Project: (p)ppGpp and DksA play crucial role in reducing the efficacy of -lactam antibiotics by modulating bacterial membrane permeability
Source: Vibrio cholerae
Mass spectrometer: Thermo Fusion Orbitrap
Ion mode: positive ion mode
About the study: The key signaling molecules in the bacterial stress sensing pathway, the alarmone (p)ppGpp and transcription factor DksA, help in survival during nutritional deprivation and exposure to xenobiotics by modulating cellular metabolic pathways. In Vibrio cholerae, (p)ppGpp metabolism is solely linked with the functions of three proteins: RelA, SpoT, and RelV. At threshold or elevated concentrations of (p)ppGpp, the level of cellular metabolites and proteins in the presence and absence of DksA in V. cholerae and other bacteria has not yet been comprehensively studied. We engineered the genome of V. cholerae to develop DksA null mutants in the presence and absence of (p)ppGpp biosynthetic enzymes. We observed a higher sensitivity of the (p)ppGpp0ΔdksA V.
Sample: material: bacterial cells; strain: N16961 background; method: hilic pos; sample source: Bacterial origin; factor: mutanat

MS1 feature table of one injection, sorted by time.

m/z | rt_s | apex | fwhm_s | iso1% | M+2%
83.0857 | 1202 | 5.3e3 | 30 | - | -
450.7206 | 1202 | 4.9e3 | 16 | - | -
226.8208 | 1204 | 1.5e4 | 106 | - | -
384.6964 | 1204 | 1.4e4 | 87 | - | -
400.6705 | 1204 | 1.2e4 | 98 | - | -
368.7225 | 1204 | 6.9e3 | 89 | - | -
434.6419 | 1204 | 4.7e3 | 73 | - | -
684.2031 | 1206 | 2.6e4 | 46 | 60 | 37
157.1336 | 1206 | 8.0e3 | 76 | - | -
372.7463 | 1206 | 6.3e3 | 67 | - | -
366.7251 | 1206 | 5.7e3 | 64 | - | -
572.6774 | 1206 | 5.5e3 | 16 | - | -
380.7070 | 1206 | 5.3e3 | 28 | - | -
112.0758 | 1206 | 5.3e3 | 18 | - | -
382.2215 | 1208 | 1.0e4 | 80 | - | -
146.1652 | 1208 | 6.4e3 | 59 | - | -
308.7720 | 1208 | 5.7e3 | 80 | - | -
347.3160 | 1208 | 5.0e3 | 30 | - | -
621.4495 | 1208 | 4.4e3 | 18 | - | -
160.9014 | 1209 | 5.6e4 | 231 | - | -
326.7379 | 1209 | 1.3e4 | 160 | - | -
111.0918 | 1209 | 8.9e3 | 69 | - | -
360.7093 | 1209 | 7.0e3 | 53 | - | -
649.4807 | 1209 | 6.5e3 | 20 | - | -
246.7897 | 1209 | 5.8e3 | 80 | - | -
315.2122 | 1209 | 4.8e3 | 27 | - | -
202.1802 | 1211 | 2.5e4 | 57 | - | -
628.5512 | 1211 | 1.1e4 | 23 | 46 | -
398.6731 | 1211 | 1.0e4 | 74 | - | -
320.7222 | 1211 | 9.5e3 | 94 | - | -
304.7481 | 1211 | 6.8e3 | 96 | - | -
761.2201 | 1211 | 6.3e3 | 44 | - | -
558.5856 | 1211 | 6.0e3 | 62 | - | -
410.7203 | 1211 | 5.8e3 | 57 | - | -
434.3126 | 1211 | 5.2e3 | 23 | - | -
508.6792 | 1211 | 5.0e3 | 18 | - | -
362.7065 | 1211 | 4.6e3 | 25 | - | -
133.0860 | 1211 | 4.3e3 | 76 | - | -
758.2218 | 1213 | 2.7e4 | 39 | - | -
221.1107 | 1213 | 2.0e4 | 16 | - | -
250.8079 | 1213 | 1.5e4 | 66 | - | -
450.6160 | 1213 | 6.5e3 | 78 | - | -
412.3211 | 1213 | 6.5e3 | 11 | - | -
536.6037 | 1213 | 6.2e3 | 60 | - | -
352.7618 | 1213 | 5.5e3 | 50 | - | -
534.5590 | 1213 | 5.5e3 | 43 | - | -
163.1230 | 1215 | 1.2e4 | 21 | - | -
304.2999 | 1215 | 1.1e4 | 32 | - | -
156.1496 | 1215 | 6.9e3 | 62 | - | -
424.6969 | 1215 | 6.3e3 | 82 | - | -
832.2409 | 1217 | 9.9e3 | 46 | - | -
834.2395 | 1217 | 7.8e3 | 39 | - | -
570.6797 | 1217 | 4.4e3 | 14 | - | -
94.9297 | 1218 | 4.7e4 | 204 | - | -
759.2224 | 1218 | 1.7e4 | 46 | - | -
760.2195 | 1218 | 1.4e4 | 41 | - | -
244.2635 | 1218 | 7.1e3 | 16 | - | -
302.7507 | 1220 | 1.6e4 | 101 | - | -
219.1744 | 1220 | 6.4e3 | 27 | - | -
584.6094 | 1220 | 5.3e3 | 39 | - | -
244.7920 | 1222 | 1.8e4 | 115 | - | -
656.5827 | 1222 | 1.1e4 | 34 | 46 | -
408.7230 | 1222 | 5.7e3 | 87 | - | -
316.7274 | 1224 | 1.5e4 | 121 | - | -
144.1384 | 1224 | 1.4e4 | 50 | - | -
228.8179 | 1224 | 1.1e4 | 112 | - | -
258.2792 | 1225 | 2.2e4 | 12 | - | -
376.6837 | 1225 | 1.4e4 | 89 | - | -
374.6861 | 1225 | 8.4e3 | 99 | - | -
284.7795 | 1225 | 6.7e3 | 78 | - | -
608.4916 | 1225 | 5.3e3 | 21 | - | -
386.6940 | 1227 | 8.7e3 | 69 | - | -
392.6578 | 1227 | 8.0e3 | 82 | - | -
684.6139 | 1227 | 7.5e3 | 44 | - | -
460.6264 | 1227 | 7.0e3 | 76 | - | -
345.7438 | 1227 | 5.0e3 | 21 | - | -
472.6056 | 1227 | 4.8e3 | 27 | - | -
388.7202 | 1227 | 4.6e3 | 14 | - | -
907.2602 | 1227 | 4.5e3 | 16 | - | -
324.7405 | 1229 | 1.4e4 | 85 | - | -
168.8622 | 1229 | 9.7e3 | 103 | - | -
833.2416 | 1229 | 9.0e3 | 39 | - | -
402.6680 | 1229 | 8.0e3 | 67 | - | -
378.6810 | 1229 | 7.6e3 | 105 | - | -
394.6551 | 1229 | 5.6e3 | 34 | - | -
139.0503 | 1229 | 5.6e3 | 14 | - | -
122.0894 | 1229 | 4.6e3 | 14 | - | -
476.6004 | 1229 | 4.5e3 | 48 | - | -
268.2384 | 1231 | 1.4e4 | 16 | - | -
390.6600 | 1231 | 7.1e3 | 73 | - | -
249.1962 | 1231 | 6.7e3 | 14 | - | -
426.6944 | 1231 | 5.9e3 | 73 | - | -
230.8101 | 1231 | 5.5e3 | 21 | - | -
456.6316 | 1231 | 5.2e3 | 32 | - | -
253.8398 | 1231 | 4.9e3 | 25 | - | -
294.7900 | 1231 | 4.9e3 | 60 | - | -
269.8137 | 1231 | 4.6e3 | 73 | - | -
318.7248 | 1233 | 1.6e4 | 117 | - | -
366.7307 | 1233 | 6.4e3 | 78 | - | -
268.8313 | 1233 | 4.8e3 | 25 | - | -
334.1122 | 1234 | 1.5e4 | 12 | - | -
298.0617 | 1234 | 5.0e3 | 23 | - | -
327.7724 | 1234 | 4.4e3 | 25 | - | -
227.2118 | 1236 | 7.0e3 | 12 | - | -
276.2533 | 1236 | 6.7e3 | 35 | - | -
538.1627 | 1236 | 5.3e3 | 80 | - | -
254.2227 | 1238 | 3.0e4 | 14 | - | -
247.1805 | 1238 | 1.2e4 | 21 | - | -
330.9488 | 1238 | 5.2e3 | 39 | - | -
292.7927 | 1240 | 4.9e3 | 28 | - | -
461.0569 | 1240 | 4.7e3 | 9 | - | -
115.0867 | 1241 | 4.8e3 | 28 | - | -
403.1107 | 1241 | 4.7e3 | 46 | - | -
516.5878 | 1241 | 4.3e3 | 25 | - | -
213.1961 | 1243 | 1.3e4 | 20 | - | -
72.0809 | 1243 | 6.4e3 | 73 | - | -
474.6030 | 1243 | 5.6e3 | 83 | - | -
548.5353 | 1243 | 4.8e3 | 18 | - | -
240.2071 | 1245 | 2.2e4 | 21 | - | -
532.5618 | 1245 | 6.9e3 | 71 | - | -
209.2013 | 1245 | 5.4e3 | 16 | - | -
343.7463 | 1245 | 4.5e3 | 9 | - | -
358.7121 | 1247 | 4.8e3 | 21 | - | -
157.1700 | 1247 | 4.6e3 | 14 | - | -
108.0809 | 1247 | 4.3e3 | 37 | - | -
433.2417 | 1249 | 5.5e3 | 16 | - | -
534.5590 | 1249 | 5.3e3 | 50 | - | -
215.2231 | 1250 | 8.8e3 | 160 | - | -
115.0503 | 1252 | 6.2e3 | 103 | - | -
212.1177 | 1252 | 6.0e3 | 12 | - | -
112.0758 | 1252 | 4.9e3 | 21 | - | -
226.1914 | 1254 | 4.3e4 | 30 | 15 | -
175.1635 | 1254 | 2.5e4 | 62 | - | -
300.7534 | 1254 | 1.5e4 | 103 | - | -
200.1839 | 1254 | 7.2e3 | 106 | - | -
274.2459 | 1254 | 5.3e3 | 28 | - | -
116.0707 | 1254 | 5.1e3 | 18 | - | -
532.5325 | 1254 | 4.5e3 | 20 | - | -
185.1649 | 1256 | 1.8e4 | 21 | - | -
351.3299 | 1256 | 5.9e3 | 64 | - | -
329.7646 | 1257 | 5.4e3 | 135 | - | -
794.7231 | 1257 | 5.0e3 | 28 | - | -
361.9816 | 1257 | 4.8e3 | 20 | - | -
627.4924 | 1259 | 6.4e3 | 73 | - | -
663.4351 | 1259 | 5.9e3 | 62 | - | -
226.1591 | 1259 | 5.6e3 | 51 | - | -
182.1904 | 1261 | 1.1e4 | 21 | - | -
461.0569 | 1261 | 5.0e3 | 30 | - | -
438.6312 | 1261 | 4.7e3 | 32 | - | -
326.2539 | 1261 | 4.4e3 | 12 | - | -
314.7988 | 1264 | 5.8e3 | 121 | - | -
212.1757 | 1266 | 2.0e4 | 46 | - | -
206.1540 | 1266 | 7.8e3 | 27 | - | -
524.5439 | 1266 | 4.9e3 | 27 | - | -
556.4422 | 1266 | 4.7e3 | 21 | - | -
703.4216 | 1268 | 6.4e3 | 87 | - | -
702.4127 | 1268 | 5.6e3 | 35 | - | -
185.1478 | 1268 | 4.9e3 | 14 | - | -
268.1041 | 1268 | 4.7e3 | 12 | - | -
198.1601 | 1270 | 5.8e3 | 71 | - | -
246.1601 | 1272 | 1.0e4 | 18 | - | -
155.1543 | 1272 | 8.9e3 | 18 | - | -
712.3455 | 1272 | 5.2e3 | 67 | - | -
235.1905 | 1272 | 5.2e3 | 53 | - | -
512.4158 | 1272 | 4.6e3 | 19 | - | -
682.4869 | 1272 | 4.3e3 | 12 | - | -
192.1747 | 1273 | 6.5e3 | 51 | - | -
207.1592 | 1273 | 4.3e3 | 25 | - | -
768.3065 | 1275 | 7.0e3 | 64 | - | -
512.5639 | 1275 | 5.8e3 | 21 | - | -
388.7314 | 1275 | 4.9e3 | 57 | - | -
770.3041 | 1275 | 4.4e3 | 27 | - | -
473.2648 | 1277 | 6.7e3 | 21 | - | -
570.5357 | 1277 | 4.9e3 | 11 | - | -
184.1809 | 1277 | 4.9e3 | 28 | - | -
228.8130 | 1277 | 4.7e3 | 89 | - | -
191.1179 | 1279 | 6.1e3 | 39 | - | -
822.7546 | 1279 | 5.6e3 | 44 | - | -
752.3328 | 1279 | 5.5e3 | 41 | - | -
474.6031 | 1279 | 5.0e3 | 12 | - | -
306.2721 | 1279 | 4.6e3 | 34 | - | -
132.1020 | 1279 | 4.4e3 | 35 | - | -
192.1383 | 1280 | 1.2e4 | 50 | - | -
403.1107 | 1280 | 6.8e3 | 60 | - | -
631.4868 | 1280 | 5.3e3 | 46 | - | -
81.0449 | 1280 | 5.3e3 | 34 | - | -
286.7766 | 1280 | 4.3e3 | 16 | - | -
425.6632 | 1282 | 5.9e3 | 117 | - | -
131.1180 | 1282 | 5.0e3 | 11 | - | -
243.2877 | 1282 | 4.8e3 | 25 | - | -
232.1445 | 1282 | 4.6e3 | 23 | - | -
750.3357 | 1282 | 4.5e3 | 23 | - | -
144.1213 | 1282 | 4.4e3 | 18 | - | -
98.0602 | 1284 | 4.9e3 | 28 | - | -
477.6299 | 1284 | 4.5e3 | 9 | - | -
108.0809 | 1286 | 4.5e3 | 11 | - | -
674.4062 | 1288 | 6.0e3 | 115 | - | -
367.7048 | 1288 | 5.0e3 | 16 | - | -
187.1264 | 1289 | 7.8e3 | 57 | - | -
127.1231 | 1289 | 6.4e3 | 186 | - | -
